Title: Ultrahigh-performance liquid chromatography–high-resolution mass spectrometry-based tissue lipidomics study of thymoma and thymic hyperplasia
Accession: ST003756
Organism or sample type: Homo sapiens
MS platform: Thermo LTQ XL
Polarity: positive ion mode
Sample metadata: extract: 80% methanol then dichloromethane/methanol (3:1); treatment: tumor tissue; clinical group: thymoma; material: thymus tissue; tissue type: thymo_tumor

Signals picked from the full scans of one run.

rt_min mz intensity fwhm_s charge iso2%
17.06 876.891 5.1e4 8 1 -
17.06 200.032 2.2e4 5 - -
17.06 876.661 2.0e4 8 3 -
17.06 1047.867 1.8e4 15 1 -
17.06 918.826 1.6e4 14 1 -
17.08 897.730 1.6e5 16 1 18
17.08 855.741 9.5e4 12 1 14
17.08 858.792 4.4e4 5 1 -
17.08 902.728 3.5e4 8 1 -
17.08 877.945 2.0e4 8 - -
17.09 876.709 4.5e4 4 - -
17.09 384.336 3.9e4 25 - -
17.09 871.716 3.8e4 15 1 -
17.09 902.914 2.8e4 10 1 -
17.09 925.751 2.8e4 13 - -
17.09 902.714 2.8e4 8 - -
17.09 832.775 2.5e4 7 1 -
17.11 198.159 4.0e4 10 - -
17.11 384.330 2.0e4 13 - -
17.15 954.847 5.1e4 14 1 -
17.15 384.359 4.2e4 32 - -
17.18 838.786 6.8e4 13 1 19
17.18 916.830 6.3e4 10 1 -
17.18 338.334 1.6e4 11 - -
17.20 864.802 1.7e5 10 1 15
17.20 876.888 1.9e4 5 - -
17.24 198.155 2.4e4 5 - -
17.24 200.029 1.7e4 18 - -
17.29 103.429 3.5e4 6 - -
17.29 935.802 1.9e4 13 1 -
17.30 100.650 1.6e5 7 - -
17.30 909.787 1.2e5 11 1 17
17.30 925.760 6.4e4 12 1 19
17.30 100.762 3.7e4 5 - -
17.30 956.862 3.6e4 14 1 -
17.32 198.156 2.5e4 19 - -
17.32 200.025 1.8e4 5 - -
17.32 879.797 1.6e4 7 - -
17.33 899.746 3.4e4 11 1 -
17.33 184.170 2.9e4 33 - -
